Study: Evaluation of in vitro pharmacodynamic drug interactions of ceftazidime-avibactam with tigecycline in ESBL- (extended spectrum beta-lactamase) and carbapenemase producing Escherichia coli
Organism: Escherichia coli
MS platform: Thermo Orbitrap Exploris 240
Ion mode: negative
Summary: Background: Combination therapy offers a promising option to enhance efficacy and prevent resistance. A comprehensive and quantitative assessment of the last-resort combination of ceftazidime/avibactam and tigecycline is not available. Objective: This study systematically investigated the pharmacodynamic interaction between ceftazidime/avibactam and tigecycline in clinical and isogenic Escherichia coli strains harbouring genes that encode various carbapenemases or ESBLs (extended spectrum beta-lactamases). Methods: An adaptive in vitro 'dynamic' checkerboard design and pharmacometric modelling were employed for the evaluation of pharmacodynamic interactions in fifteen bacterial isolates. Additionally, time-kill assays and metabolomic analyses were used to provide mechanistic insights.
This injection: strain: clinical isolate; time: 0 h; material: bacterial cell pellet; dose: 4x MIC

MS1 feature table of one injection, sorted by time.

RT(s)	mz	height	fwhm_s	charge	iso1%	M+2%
529	486.0068	1.3e5	2	-	-	-
529	731.0121	3.7e5	19	-	-	-
529	276.9918	2.6e5	11	-	-	-
529	390.0011	2.5e5	3	-	-	-
530	116.9726	2.0e6	12	-	-	-
530	282.9757	3.9e5	9	-	-	-
530	117.2578	2.8e5	9	-	-	-
530	472.0039	2.0e5	4	-	-	-
530	82.0029	1.8e5	4	-	-	-
531	362.9823	1.9e6	9	-	-	-
531	444.9851	1.4e6	9	-	-	-
531	538.0201	9.4e5	11	1	29	-
531	783.0250	8.2e5	12	1	29	-
531	118.9696	6.9e5	5	-	-	-
531	141.0103	6.6e5	7	-	-	-
531	608.9908	5.8e5	12	-	-	-
531	446.9824	5.7e5	9	-	-	-
531	554.0399	5.2e5	4	-	-	-
531	96.7572	4.4e5	5	-	-	-
531	448.0374	2.3e5	9	-	-	-
531	529.0379	2.2e5	3	-	-	-
531	140.9940	1.9e6	5	-	-	-
531	838.5441	1.5e6	10	1	17	-
531	280.9786	1.1e6	9	-	-	-
531	865.0275	5.8e5	5	-	-	-
531	756.5407	5.7e5	9	-	-	-
531	364.9793	5.2e5	8	-	-	-
531	358.9954	3.6e5	9	-	-	-
532	141.0390	1.5e6	4	-	-	-
532	70.3380	1.5e6	9	-	-	-
532	526.9880	1.0e6	10	-	-	-
532	79.4495	6.5e5	10	-	-	-
532	141.0111	6.3e5	10	-	-	-
532	690.9933	5.7e5	6	-	-	-
532	365.0321	4.8e5	11	-	-	-
532	96.7576	4.8e5	9	-	-	-
532	528.9851	2.3e5	16	-	-	-
532	137.7591	2.3e5	3	-	-	-
532	70.4495	2.0e5	8	-	-	-
532	283.0287	7.0e5	11	-	-	-
532	872.0357	6.7e5	5	-	-	-
532	61.2260	6.1e5	11	-	-	-
532	463.0125	3.6e5	12	-	-	-
532	610.9875	2.2e5	7	-	-	-
532	88.5611	1.5e5	5	-	-	-
533	209.0045	1.8e6	16	-	-	-
533	879.5456	1.5e6	8	-	-	-
533	797.5428	1.2e6	11	-	-	-
533	702.0258	5.8e5	8	-	-	-
533	636.0430	5.3e5	8	-	-	-
533	872.5376	3.2e5	8	-	-	-
533	117.2585	2.9e5	9	-	-	-
533	850.0231	2.8e5	4	-	-	-
534	756.0394	1.5e6	9	-	-	-
534	831.0349	6.5e5	9	2	90	-
534	76.2565	4.0e5	9	-	-	-
534	469.1653	3.6e5	11	-	-	-
534	440.9983	2.7e5	12	-	-	-
534	456.0174	1.2e6	11	-	-	-
534	790.0331	6.5e5	9	-	-	-
534	749.0310	2.0e5	8	-	-	-
535	551.0427	1.8e6	8	-	-	-
535	447.0352	6.4e5	20	-	-	-
535	468.8907	3.7e5	11	-	-	-
535	308.0308	3.2e5	11	-	-	-
535	61.3379	3.0e5	11	-	-	-
536	635.0399	2.2e6	11	-	-	-
536	387.1325	6.1e5	12	-	-	-
536	223.0129	4.3e5	6	-	-	-
536	718.0460	2.9e5	8	-	-	-
536	757.0427	2.9e5	9	-	-	-
536	304.9523	5.5e5	16	-	-	-
536	386.9251	4.5e5	12	-	-	-
536	390.0343	3.4e5	13	-	-	-
536	137.1047	2.5e5	39	-	-	-
536	457.0186	2.3e5	11	-	-	-
536	223.0667	2.0e5	10	-	-	-
537	305.0127	1.2e6	12	-	-	-
537	523.0006	3.6e5	9	-	-	-
537	809.0217	2.6e5	11	-	-	-
538	158.9393	2.5e5	23	-	-	-
538	790.5343	2.1e5	7	-	-	-
539	567.0061	7.3e5	13	-	-	-
539	256.0538	4.5e5	5	-	-	-
539	319.0386	1.5e5	7	-	-	-
539	420.0604	1.3e6	7	-	-	-
539	338.0571	1.2e6	6	-	-	-
539	502.0630	1.2e6	6	-	-	-
539	170.0437	8.1e5	7	-	-	-
539	666.0684	5.8e5	7	-	-	-
539	416.0533	5.6e5	8	-	-	-
539	334.0498	5.1e5	3	-	-	-
539	748.0715	3.7e5	7	-	-	-
540	584.0658	6.7e5	7	-	-	-
540	498.0563	3.9e5	6	-	-	-
540	580.0587	2.3e5	6	-	-	-
540	662.0619	1.9e5	6	-	-	-
540	545.0155	1.7e5	11	-	-	-
540	850.0224	1.4e5	9	-	-	-
541	223.0131	3.8e5	5	-	-	-
541	76.2565	2.6e5	3	-	-	-
541	198.9757	1.6e5	7	-	-	-
541	141.0627	1.8e5	5	-	-	-
541	99.0065	1.0e5	7	-	-	-
542	141.0408	1.2e6	6	-	-	-
542	88.0405	4.5e5	12	-	-	-
542	141.0247	3.2e5	5	-	-	-
542	386.9997	1.1e5	5	-	-	-
542	92.0476	1.5e6	11	-	-	-
542	390.0013	3.9e5	14	-	-	-
542	472.0040	2.3e5	12	-	-	-
542	509.0219	1.8e5	18	-	-	-
543	140.9945	1.3e6	12	-	-	-
543	649.0090	5.2e5	20	-	-	-
543	405.0873	1.8e5	6	-	-	-
543	492.9911	1.8e5	6	-	-	-
543	568.0098	1.5e5	8	-	-	-
543	610.9870	9.2e4	4	-	-	-
544	141.0138	1.6e6	8	-	-	-
544	61.9884	1.3e6	8	-	-	-
544	485.0035	8.6e5	26	-	-	-
544	403.0007	8.4e5	19	-	-	-
544	196.9945	4.2e5	7	-	-	-
544	574.9936	2.5e5	11	-	-	-
544	427.0192	2.4e5	11	-	-	-
544	821.0022	1.7e5	12	-	-	-
544	307.9979	1.5e5	8	-	-	-
544	263.0127	1.1e5	16	-	-	-
544	345.0159	3.1e5	11	-	-	-
544	323.0841	1.9e5	4	-	-	-
545	241.0808	6.3e5	6	-	-	-
545	159.0777	5.5e5	6	-	-	-
545	170.0920	1.4e5	63	-	-	-
545	554.0072	1.4e5	6	-	-	-
545	225.9947	1.1e5	4	-	-	-
545	121.0297	8.2e4	26	-	-	-
545	305.0141	3.0e5	8	-	-	-
545	470.9878	1.2e5	11	-	-	-
545	367.0708	9.2e4	9	-	-	-
546	143.9916	9.7e5	29	-	-	-
546	627.0180	1.3e5	7	-	-	-
546	772.9955	1.3e5	5	-	-	-
546	305.0979	1.2e5	7	-	-	-
546	634.9936	1.1e5	4	-	-	-
546	404.0042	9.7e4	10	-	-	-
546	285.0264	8.3e4	13	-	-	-
547	802.0144	1.2e5	6	-	-	-
547	206.0388	1.3e5	11	-	-	-
547	205.0710	1.1e5	12	-	-	-
548	450.0772	1.2e6	10	1	10	-
548	614.0827	5.5e5	9	1	14	-
549	267.1182	1.3e6	7	-	-	-
549	696.0855	2.8e5	8	1	15	-
549	299.0064	2.4e5	36	-	-	-
549	266.1149	1.8e5	6	-	-	-
549	436.0614	1.4e5	16	-	-	-
549	518.0642	1.2e5	7	-	-	-
549	207.0421	1.8e6	13	-	-	-
549	368.0743	1.2e6	10	-	-	-
549	286.0708	1.1e6	9	-	-	-
549	532.0800	7.5e5	9	1	12	-
549	203.0643	3.6e5	9	-	-	-
549	76.0315	2.5e5	13	-	-	-
549	180.0232	1.3e5	12	-	-	-
549	111.0201	1.2e5	157	-	-	-
549	449.0737	9.9e4	8	-	-	-
550	140.9948	5.4e5	2	-	-	-
550	200.0543	1.3e5	12	-	-	-
550	354.0585	1.3e5	13	-	-	-
550	263.1048	1.1e5	4	-	-	-
550	190.0520	2.9e5	19	-	-	-
550	778.0886	1.8e5	7	-	-	-
550	75.0088	9.1e4	212	-	-	-
551	156.9910	7.2e5	10	1	7	-
552	121.0612	2.7e5	13	-	-	-
552	85.0296	1.5e5	9	-	-	-
552	119.0730	1.1e5	104	-	-	-
552	297.2437	1.0e5	21	-	-	-
552	118.0511	9.0e4	12	-	-	-
554	203.0233	1.6e5	44	-	-	-
555	156.9910	8.5e5	3	-	-	-
555	269.2124	1.4e5	107	-	-	-
556	119.0171	6.7e5	26	1	6	-
556	179.0383	5.6e5	39	-	-	-
556	85.0295	3.2e5	3	-	-	-
556	141.0408	2.8e5	4	-	-	-
556	352.2136	1.9e5	24	-	-	-
556	121.0886	1.4e5	144	-	-	-
556	375.1795	1.0e5	23	1	31	-
556	258.1824	1.2e5	7	-	-	-
556	253.1447	9.3e4	16	-	-	-
557	61.9884	2.0e6	4	-	-	-
557	688.4920	1.5e5	12	1	47	-
557	448.1502	9.7e4	6	-	-	-
557	266.0745	8.8e4	18	-	-	-
557	234.9760	8.4e4	59	-	-	-
557	167.0328	8.3e4	8	-	-	-
558	307.0677	3.1e5	8	1	8	-
558	222.0304	2.5e5	13	-	-	-
558	367.0894	2.0e5	8	1	16	-
559	61.9884	2.1e6	2	-	-	-
559	85.0296	4.0e5	4	-	-	-
559	83.0252	3.9e5	12	-	-	-
559	303.0340	1.7e5	10	-	-	-
559	294.1793	9.5e4	13	-	-	-
560	425.0588	8.0e4	9	-	-	-
561	323.0447	3.2e5	13	-	-	-
561	493.0846	9.5e4	11	1	20	-
561	141.0398	2.4e5	8	-	-	-
563	73.0296	3.7e5	31	-	-	-
564	119.0172	5.6e5	7	-	-	-
564	85.0296	2.0e5	7	-	-	-
564	286.1775	9.1e4	8	-	-	-
566	141.0408	2.0e5	6	-	-	-
567	61.0182	2.1e6	8	-	-	-
569	156.9910	8.5e5	104	-	-	-
569	129.9760	1.8e5	18	-	-	-
570	61.0182	2.1e6	3	-	-	-
570	83.0252	5.1e5	11	1	4	-
570	73.0296	3.7e5	8	-	-	-
570	202.0264	1.3e5	138	-	-	-
570	91.0303	8.0e4	39	-	-	-
573	141.0400	1.7e5	4	-	-	-
573	60.0188	1.1e5	7	-	-	-
574	213.0172	3.5e5	8	1	6	4
575	179.0383	1.7e5	8	-	-	-
576	83.0252	5.3e5	4	-	-	-
576	61.0182	2.1e6	9	-	-	-
576	141.0407	1.4e5	8	1	7	-
577	137.1047	1.9e5	255	-	-	-
579	61.0183	2.0e6	3	-	-	-
579	142.0204	1.1e6	2	-	-	-
579	65.0146	1.6e5	83	-	-	-
581	142.0204	9.8e5	4	-	-	-
584	77.0286	8.2e5	3	-	-	-
586	142.0204	8.7e5	6	-	-	-
586	83.0252	5.2e5	3	-	-	-
586	388.0744	9.5e4	16	-	-	-
586	140.9950	8.8e4	5	-	-	-
587	77.0286	1.7e6	3	-	-	-
587	122.0646	2.7e5	15	-	-	-
587	162.0063	2.3e5	6	-	-	-
587	320.0478	1.2e5	21	-	-	-
587	60.0191	1.1e5	9	-	-	-
587	83.0252	5.4e5	6	-	-	-
587	159.0318	3.8e5	7	-	-	-
587	172.9581	2.8e5	58	-	-	-
588	61.0182	2.0e6	3	-	-	-
588	89.0245	3.6e5	9	-	-	-
588	74.0248	2.7e5	8	-	-	-
589	293.0287	1.0e5	15	-	-	-
589	121.9442	7.9e4	39	-	-	-
589	73.0296	3.7e5	16	-	-	-
589	136.8634	8.6e4	17	-	-	-
590	77.0286	1.7e6	6	-	-	-
592	119.9471	2.1e5	38	-	-	-
593	145.0620	4.2e5	8	1	7	-
593	230.0396	2.3e5	8	1	8	-
593	227.0651	1.7e5	8	-	-	-
593	61.0181	2.0e6	6	-	-	-
594	201.0257	1.1e6	141	-	-	-
594	179.0563	1.4e5	23	-	-	-
594	180.9237	9.8e4	59	-	-	-
594	83.0251	4.5e5	5	-	-	-
595	142.0204	6.7e5	8	-	-	-
595	106.0412	1.3e5	5	-	-	-
596	61.0181	2.0e6	2	-	-	-
596	134.8650	1.6e5	65	-	-	-
597	179.0383	1.5e5	23	-	-	-
598	73.0295	3.9e5	3	-	-	-
598	61.0181	2.0e6	5	-	-	-
600	83.0252	4.5e5	3	-	-	-
601	160.0825	1.1e6	8	-	-	-
601	125.0433	3.8e5	3	1	5	-
601	130.9924	1.2e5	8	-	-	-
601	132.8680	2.9e5	35	-	-	-
602	73.0296	4.0e5	10	-	-	-
602	235.9738	1.3e5	135	-	-	-
603	142.0204	5.6e5	4	1	2	-
603	242.0856	1.2e5	16	-	-	-
604	203.0232	1.3e5	85	-	-	-
604	83.0251	4.4e5	16	-	-	-
606	108.0425	1.2e6	2	-	-	-
606	89.0245	3.6e5	10	-	-	-
607	106.0412	1.2e5	3	-	-	-
608	61.0181	2.0e6	4	-	-	-
608	251.0774	1.9e5	5	1	11	-
608	154.0624	1.1e5	18	-	-	-
609	160.0825	2.1e6	20	-	-	-
609	245.0600	4.7e5	21	-	-	-
609	282.0077	1.0e5	7	-	-	-
610	239.0742	9.3e5	6	-	-	-
610	190.0457	7.7e5	9	1	3	1
610	291.1141	2.0e5	9	-	-	-
610	166.0012	1.7e5	10	-	-	-
610	272.0487	8.5e4	10	1	10	-
610	61.0181	2.0e6	3	-	-	-
610	77.0285	5.2e5	4	-	-	-
610	278.0006	1.1e5	31	-	-	-
610	107.0392	1.0e5	4	-	-	-
611	61.0182	2.1e6	3	-	-	-
611	106.0412	1.2e5	3	-	-	-
612	73.0296	3.8e5	6	-	-	-
613	89.0245	3.3e5	4	-	-	-
614	61.0181	2.0e6	6	-	-	-
615	155.0019	3.1e5	78	-	-	-
615	259.1300	9.0e4	6	1	13	-
616	89.0245	3.6e5	6	-	-	-
616	250.9817	1.4e5	58	-	-	-
616	232.9248	1.0e5	104	-	-	-
617	61.0181	2.0e6	2	-	-	-
618	321.0496	1.5e5	8	1	13	-
620	83.0251	3.4e5	6	-	-	-
620	377.0923	1.0e5	68	-	-	-
623	142.0204	3.8e5	4	-	-	-
623	89.0245	3.3e5	20	-	-	-
623	237.0617	1.2e5	24	1	10	-
624	61.0181	2.0e6	13	-	-	-
624	83.0251	3.3e5	6	-	-	-
627	131.0351	1.0e5	13	-	-	-
629	83.0252	4.0e5	15	-	-	-
629	106.0412	1.3e5	3	-	-	-
630	132.8680	2.8e5	18	-	-	-
630	256.1305	1.5e5	8	1	12	-
630	259.1300	9.2e4	7	1	12	-
630	131.0351	2.1e5	4	1	6	-
631	61.0182	1.9e6	3	-	-	-
633	73.0296	3.8e5	11	-	-	-
633	172.9581	2.7e5	29	-	-	-
634	116.9287	3.2e5	9	-	-	-
635	158.9393	2.7e5	40	-	-	-
636	155.0019	3.9e5	15	-	-	-
638	61.0181	1.9e6	8	-	-	-
638	116.9288	2.8e5	3	-	-	-
639	65.0146	1.7e5	13	1	5	-
639	245.1144	8.0e4	5	-	-	-
640	155.0019	3.9e5	4	-	-	-
642	89.0245	2.9e5	3	-	-	-
643	65.0146	1.5e5	18	-	-	-
643	179.0383	1.3e5	38	-	-	-
645	89.0244	3.0e5	2	-	-	-
645	155.0019	4.1e5	6	-	-	-
646	61.0181	1.9e6	6	-	-	-
647	179.0382	1.4e5	3	-	-	-
648	330.0611	9.4e4	8	1	14	-
648	116.9726	1.1e5	27	-	-	-
650	73.0295	3.9e5	9	-	-	-
650	179.0383	1.4e5	14	-	-	-
651	134.8950	2.8e5	5	-	-	-
652	61.0181	1.9e6	7	-	-	-
652	83.0251	3.3e5	5	-	-	-
654	155.0019	3.9e5	9	-	-	-
656	410.5641	1.8e5	6	2	29	-
657	83.0251	3.2e5	2	-	-	-
658	245.1144	1.9e5	6	1	12	-
659	61.0181	1.9e6	5	-	-	-
659	288.1202	2.6e5	7	1	10	-
659	134.8663	9.4e4	33	-	-	-
660	217.0032	8.2e5	199	-	-	-
660	155.0019	4.2e5	7	-	-	-
660	134.8948	4.0e5	10	-	-	-
660	131.0351	4.0e5	7	-	-	-
660	73.0295	3.9e5	7	-	-	-
660	132.8680	2.9e5	16	-	-	-
660	65.0146	1.4e5	4	-	-	-
660	278.0187	1.3e5	76	-	-	-
660	116.9286	4.1e5	4	-	-	-
661	249.0552	7.9e5	7	1	8	5
661	276.0232	3.4e5	76	-	-	-
661	83.0251	3.4e5	4	-	-	-
662	271.0372	1.1e5	7	1	12	-
664	73.0295	3.9e5	6	1	5	-
664	61.0183	1.9e6	2	-	-	-
665	61.0181	1.9e6	6	-	-	-
665	127.0014	3.2e5	24	-	-	-
666	131.0351	2.9e5	5	-	-	-
667	146.9661	2.1e6	9	-	-	-
667	172.9580	2.6e5	24	-	-	-
667	65.0146	1.5e5	7	-	-	-
667	155.0019	4.3e5	7	-	-	-
667	83.0251	3.8e5	3	-	-	-
667	179.0383	1.4e5	6	-	-	-
667	141.0192	9.7e4	3	-	-	-
668	106.0412	1.0e5	4	-	-	-
670	179.0382	1.2e5	2	-	-	-
670	116.9288	4.2e5	4	-	-	-
670	83.0251	3.1e5	3	-	-	-
670	272.8833	1.5e5	21	-	-	-
671	131.0351	2.7e5	27	-	-	-
672	116.9287	4.4e5	7	-	-	-
672	208.9348	1.5e5	68	-	-	-
672	160.0825	7.0e5	20	-	-	-
672	141.0190	1.0e5	3	-	-	-
673	89.0245	3.4e5	64	-	-	-
674	410.0621	8.4e4	13	1	28	-
674	510.0619	8.3e4	12	1	21	-
675	328.0587	9.1e5	10	1	11	5
675	344.0328	2.6e5	11	-	-	-
675	307.0745	3.7e5	6	-	-	-
675	635.1419	1.9e5	7	1	20	-
